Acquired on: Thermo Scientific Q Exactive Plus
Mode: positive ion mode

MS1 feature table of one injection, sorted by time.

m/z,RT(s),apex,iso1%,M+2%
696.3140,745,1.8e6,69,-
718.3268,745,1.8e6,80,-
303.1694,745,1.6e6,22,-
470.3834,745,1.4e6,28,-
417.3359,745,1.4e6,31,-
1140.4844,745,8.7e5,-,-
614.7724,745,8.2e5,53,-
468.2473,745,7.5e5,-,-
291.1700,745,6.5e5,-,-
576.3375,745,5.2e5,-,-
299.3055,745,2.7e6,-,-
601.2721,745,1.7e6,72,-
674.3009,745,1.7e6,66,-
639.1702,745,1.6e6,-,-
652.2878,745,1.6e6,75,-
579.2593,745,1.5e6,52,-
1052.4320,745,1.5e6,-,-
1008.4056,745,1.5e6,62,-
656.1965,745,1.4e6,40,-
630.2748,745,1.2e6,66,-
1096.4583,745,1.1e6,52,-
498.3266,745,1.0e6,23,-
621.1595,745,8.4e5,-,-
700.2222,745,5.4e5,-,-
920.3534,746,2.2e6,45,-
876.3273,746,2.0e6,47,-
832.3010,746,1.8e6,45,-
964.3797,746,1.7e6,45,-
788.2749,746,1.6e6,47,-
557.2461,746,1.5e6,-,-
410.2381,746,1.2e6,-,-
535.2326,746,1.1e6,59,-
608.2618,746,9.0e5,69,-
744.2493,746,8.9e5,43,-
586.2490,746,7.8e5,54,-
513.2198,746,7.2e5,-,-
258.2791,746,7.1e5,-,-
564.2358,746,5.7e5,57,-
346.3314,746,5.0e5,-,-
978.3591,746,4.8e5,-,-
793.2303,746,4.8e5,-,-
358.2948,747,1.4e6,-,-
97.5143,748,2.3e6,11,6
268.2634,748,2.0e6,-,-
272.2947,748,1.2e6,-,-
258.1340,748,8.1e5,-,-
372.3105,749,2.4e6,-,-
341.2586,749,1.2e6,-,-
272.2583,749,8.7e5,-,-
199.1691,749,7.7e5,-,-
453.3569,749,5.9e5,-,-
437.1931,749,3.0e6,27,-
119.0855,749,1.2e6,-,-
135.0802,749,6.9e5,-,-
460.2689,749,6.9e5,-,-
281.1383,749,5.6e5,-,-
528.3733,749,5.4e5,-,-
484.3474,750,3.6e6,24,-
467.3210,750,8.6e5,-,-
313.3211,751,3.2e6,-,-
556.4050,751,1.7e6,31,-
315.2529,751,4.9e5,-,-
396.2589,752,3.4e6,20,-
110.5216,753,3.0e6,-,-
287.8885,753,6.3e5,-,-
286.3103,753,3.9e6,18,-
327.0079,753,2.4e6,9,94
331.0019,753,6.7e5,-,-
346.3314,754,2.1e6,20,-
484.3630,754,1.1e6,-,-
431.3152,754,1.0e6,-,-
603.4182,754,5.6e5,53,-
514.3581,754,5.6e5,-,-
468.3160,755,1.2e6,28,-
111.9682,755,9.5e5,-,-
255.1954,755,6.7e5,-,-
258.2791,755,6.5e5,-,-
581.4052,755,5.7e5,21,-
371.3265,756,9.8e5,-,-
559.3919,756,7.4e5,41,-
515.3652,756,9.5e5,53,-
471.3395,756,8.7e5,40,-
493.3525,756,8.7e5,50,-
537.3787,756,8.1e5,52,-
393.2854,757,3.8e6,23,-
391.2837,757,3.1e6,29,-
376.2590,757,1.9e6,23,-
417.3357,757,1.4e6,-,-
373.2733,757,8.5e5,-,-
449.3263,757,8.3e5,50,-
427.3137,757,6.4e5,43,-
316.2845,757,6.0e5,-,-
399.3253,757,5.6e5,-,-
110.5215,758,2.6e6,-,-
360.3104,758,1.8e6,-,-
100.5099,758,1.6e6,-,-
159.9691,758,1.3e6,-,-
99.0121,758,8.0e5,-,-
748.5399,758,5.0e5,36,-
141.9585,759,3.0e6,-,-
200.9955,759,1.4e6,-,-
152.9948,759,8.6e5,-,-
328.9150,759,6.7e5,-,-
704.5141,759,5.7e5,52,-
286.2737,760,2.5e6,17,-
660.4878,760,6.7e5,-,-
115.9639,760,1.3e6,-,-
720.3529,760,6.2e5,73,-
754.6990,760,5.3e5,-,-
703.3204,760,4.9e5,88,-
90.0083,760,4.9e5,-,-
88.5090,760,4.9e5,-,-
99.0136,761,2.6e6,-,-
490.1697,761,2.1e6,-,-
163.9904,761,2.0e6,-,-
482.3313,761,1.6e6,-,-
630.4412,761,1.6e6,31,-
473.1431,761,1.4e6,-,-
98.0135,761,1.2e6,-,-
223.9883,761,9.2e5,-,-
705.6793,761,9.1e5,-,-
90.5067,761,8.5e5,-,-
131.9741,761,8.0e5,-,-
117.9593,761,5.5e5,-,-
112.9666,761,5.3e5,-,-
710.3388,761,5.1e5,79,-
91.5044,761,4.9e5,-,-
599.4355,762,1.9e6,32,-
135.0796,762,5.9e5,-,-
634.3772,762,5.6e5,-,-
659.2950,762,5.4e5,75,-
691.0018,762,4.9e5,119,-
97.4242,762,4.9e5,-,-
621.4174,763,8.7e5,34,-
397.2003,763,4.4e6,24,-
649.2720,763,3.8e6,76,-
429.1173,763,3.3e6,25,-
94.0477,763,3.2e6,-,-
460.2687,763,3.0e6,35,-
107.0853,763,3.0e6,-,-
295.1173,763,2.9e6,-,-
458.2530,763,2.8e6,-,-
91.0540,763,2.5e6,-,-
883.3327,763,2.4e6,49,-
446.1437,763,2.4e6,29,-
244.0742,763,2.3e6,30,-
165.0756,763,2.2e6,-,-
92.0368,763,2.0e6,-,-
94.1592,763,1.8e6,-,-
94.0460,763,1.4e6,-,-
446.2527,763,1.3e6,-,-
335.0572,763,1.2e6,-,-
256.5821,763,1.2e6,23,-
542.3525,763,1.1e6,22,-
566.3817,763,9.6e5,-,-
522.3546,763,9.3e5,-,-
453.1664,763,7.8e5,42,-
533.3284,763,7.7e5,-,-
105.0697,763,7.4e5,-,-
441.1721,763,7.2e5,-,-
939.4359,763,6.5e5,82,-
103.8011,763,6.4e5,-,-
94.5983,763,6.4e5,-,-
147.0649,763,6.2e5,-,-
544.3683,763,5.9e5,-,-
917.4235,763,5.5e5,150,-
588.3939,763,4.9e5,-,-
99.5123,764,3.0e6,-,-
515.1352,764,2.8e6,33,17
511.3467,764,1.7e6,33,-
449.1243,764,1.3e6,-,-
262.5353,764,1.3e6,26,-
556.3682,764,1.2e6,-,-
283.0485,764,1.1e6,-,-
236.0691,764,9.5e5,27,-
873.3970,764,8.7e5,74,-
858.3738,764,8.3e5,84,-
272.2945,764,8.3e5,-,-
351.3367,764,7.9e5,35,-
500.3425,764,7.2e5,50,-
895.4099,764,6.9e5,115,-
880.3875,764,6.7e5,85,-
234.0713,764,6.4e5,-,-
902.3997,764,5.2e5,139,-
254.5843,764,5.1e5,-,-
867.3695,764,5.0e5,42,-
372.3104,765,2.9e6,21,-
851.8868,765,9.3e5,-,-
829.3707,765,7.6e5,101,-
478.3290,765,7.0e5,57,-
456.3165,765,4.9e5,-,-
468.2796,766,1.5e6,28,-
807.8599,766,7.6e5,59,-
120.0254,766,6.4e5,-,-
183.0803,766,6.1e5,-,-
836.3614,766,5.3e5,100,-
814.3478,766,4.9e5,94,-
440.2847,767,2.7e6,25,-
417.3358,767,1.1e6,-,-
785.3456,767,6.4e5,113,-
399.3254,767,4.9e5,-,-
110.5216,767,3.0e6,-,-
84.0809,767,1.7e6,-,-
741.3192,767,7.1e5,104,-
763.3323,767,6.1e5,114,-
743.1598,767,6.0e5,-,-
792.3347,767,5.6e5,-,-
654.4522,767,5.1e5,70,-
165.9909,767,4.9e5,-,-
770.3210,767,4.7e5,69,-
365.3523,768,1.5e6,22,-
409.3421,768,1.1e6,-,-
297.2423,768,8.2e5,-,-
719.3063,768,8.1e5,73,-
284.2946,768,7.7e5,-,-
632.4394,768,5.5e5,58,-
130.5215,768,5.1e5,-,-
286.3102,769,9.0e5,24,-
610.4262,769,5.7e5,59,-
697.2931,769,5.4e5,66,-
586.4152,769,4.9e5,-,-
588.4125,770,6.6e5,52,-
314.3049,770,4.3e6,21,-
108.5174,770,8.3e5,-,-
566.3996,770,7.3e5,70,-
804.2120,770,6.7e5,-,-
787.1852,770,6.6e5,-,-
296.2945,770,5.9e5,-,-
542.3887,771,3.9e6,30,21
851.3963,771,2.0e6,52,-
846.4409,771,1.7e6,53,-
97.9687,771,1.0e6,-,-
522.3731,771,1.0e6,61,-
525.3622,771,7.3e5,-,-
299.1487,771,6.5e5,-,-
174.1276,771,6.5e5,-,-
97.5143,772,2.2e6,-,-
614.4464,772,2.0e6,36,-
500.3600,772,1.1e6,56,-
398.3259,773,1.4e6,-,-
478.3470,773,1.2e6,50,-
111.5217,773,9.0e5,-,-
439.3637,773,5.6e5,-,-
437.2739,773,4.9e5,-,-
112.0178,773,4.2e6,-,-
139.9877,773,2.9e6,-,-
109.0223,773,2.6e6,9,-
205.0170,773,1.6e6,-,-
138.9952,773,1.4e6,-,-
456.3340,773,1.2e6,38,-
109.5215,773,1.2e6,-,-
141.9832,773,1.2e6,-,-
207.0174,773,6.6e5,-,-
113.0166,773,5.9e5,-,-
572.3995,773,5.5e5,26,-
434.3212,774,7.6e5,59,-
415.3200,774,6.3e5,-,-
244.2269,775,3.0e6,14,-
526.3573,775,1.6e6,29,-
313.2845,775,7.4e5,-,-
287.8884,775,5.6e5,-,-
762.5555,775,5.5e5,41,-
806.5818,775,4.8e5,48,-
386.3260,776,2.6e6,29,-
227.2004,776,2.6e6,17,-
200.9955,776,1.3e6,-,-
171.1799,777,1.6e6,-,-
316.3208,777,3.7e6,19,-
385.3420,777,1.5e6,-,-
284.2946,777,9.3e5,-,-
193.1747,777,6.6e5,-,-
424.3415,778,2.4e6,30,-
688.4830,778,1.1e6,35,-
529.3628,778,6.4e5,59,-
718.5296,778,6.2e5,40,-
551.3759,778,4.9e5,63,-
507.3502,779,7.5e5,51,-
346.3313,779,6.6e5,-,-
609.1595,779,6.0e5,-,-
328.3570,779,4.8e5,-,-
375.2890,780,2.9e6,29,-
353.3523,780,2.7e6,22,-
488.2451,780,1.7e6,-,-
600.3945,780,9.8e5,28,-
339.2680,780,9.8e5,-,-
626.1860,780,7.8e5,-,-
631.1415,780,6.9e5,-,-
679.4591,780,6.8e5,37,-
485.3368,780,6.5e5,49,-
247.1292,780,5.4e5,-,-
447.2186,780,5.1e5,-,-
540.3732,781,1.0e6,36,-
657.4774,781,1.0e6,38,10
614.4100,781,7.9e5,35,-
463.3239,781,5.7e5,55,-
382.0871,781,5.2e5,-,-
419.3512,781,4.1e6,29,-
401.3408,781,2.6e6,32,-
383.3303,781,1.7e6,26,-
569.3887,781,9.9e5,37,-
416.3547,782,1.3e6,-,-
526.3211,782,1.2e6,29,-
286.3101,783,1.7e6,21,-
462.3418,783,1.4e6,-,-
498.3264,784,3.3e6,26,5
314.3049,784,1.2e6,20,-
327.3002,784,1.1e6,-,-
617.4342,784,5.5e5,61,-
110.5216,784,2.4e6,-,-
356.3519,784,8.6e5,-,-
595.4207,784,6.6e5,62,-
367.3679,785,2.0e6,25,-
411.3575,785,1.0e6,-,-
573.4076,785,8.0e5,58,-
327.2139,785,7.3e5,-,-
305.2320,785,5.9e5,-,-
542.3890,785,5.1e5,-,-
366.2847,786,2.1e6,-,-
410.3106,786,1.6e6,-,-
454.3368,786,1.0e6,-,-
551.3940,786,9.5e5,55,-
328.3206,786,9.1e5,-,-
322.2585,786,7.9e5,-,-
498.3629,786,7.4e5,-,-
199.1689,786,6.9e5,-,-
349.2580,786,6.1e5,-,-
371.2399,786,6.0e5,-,-
284.2945,787,1.3e6,20,-
112.0178,788,3.7e6,-,-
529.3809,788,1.1e6,61,-
186.9808,788,4.9e5,-,-
507.3678,788,1.4e6,53,-
354.2846,789,4.4e6,18,-
600.4307,789,3.2e6,34,7
394.2770,789,2.2e6,22,-
256.6243,789,1.6e6,31,-
485.3548,789,1.3e6,60,-
399.3577,789,8.4e5,20,-
439.2773,789,7.4e5,-,-
399.2848,789,6.6e5,-,-
144.9820,790,3.8e6,-,-
672.4882,790,1.8e6,33,-
463.3418,790,1.3e6,54,-
306.2425,790,5.9e5,-,-
441.3288,791,9.4e5,50,-
630.4414,791,5.3e5,33,-
584.3996,792,1.6e6,30,-
580.3970,792,5.1e5,66,-
383.3304,792,3.8e6,30,-
401.3410,792,2.7e6,25,-
311.1673,792,8.3e5,-,-
558.3842,792,4.9e5,64,-
468.3680,794,1.7e6,32,-
415.3203,794,1.3e6,33,-
746.5247,794,7.7e5,36,11
536.3707,794,6.6e5,51,-
279.2319,795,1.6e6,20,-
514.3581,795,6.7e5,52,-
482.3319,795,5.2e5,-,-
276.1595,796,9.2e5,-,-
291.1954,796,9.1e5,-,-
658.4367,796,6.9e5,39,10
331.2841,796,6.6e5,-,-
457.3673,796,5.9e5,-,-
492.3450,796,5.8e5,52,-
438.3060,796,5.6e5,-,-
672.4166,796,5.3e5,37,-
584.3630,796,1.1e6,30,-
470.3321,796,6.2e5,45,-
672.4521,796,4.9e5,40,-
448.3190,797,4.8e5,36,-
454.2924,798,2.7e6,23,-
556.4030,798,8.5e5,32,-
598.4155,798,6.2e5,33,-
627.4311,798,6.0e5,40,-
196.1515,799,1.8e6,-,-
715.5194,799,7.2e5,44,11
624.4418,799,6.4e5,77,-
649.4119,799,4.9e5,30,-
556.3687,799,3.5e6,26,6
237.2212,799,3.0e6,17,-
368.1880,799,2.1e6,20,21
512.3785,799,1.9e6,27,-
602.4289,799,7.5e5,54,-
219.2107,799,5.9e5,-,-
468.3526,800,3.0e6,27,-
496.3390,800,8.5e5,-,-
427.3890,800,6.1e5,-,-
454.3368,800,5.6e5,-,-
366.2848,801,1.0e6,-,-
580.4155,801,9.5e5,64,-
410.3108,801,7.6e5,-,-
322.2586,801,7.5e5,-,-
369.3836,801,5.2e5,26,-
424.3263,802,4.3e6,24,-
380.3003,802,4.3e6,20,-
643.1413,802,3.4e6,35,10
621.1593,802,2.0e6,37,-
385.2556,802,1.2e6,-,-
363.2737,802,1.2e6,-,-
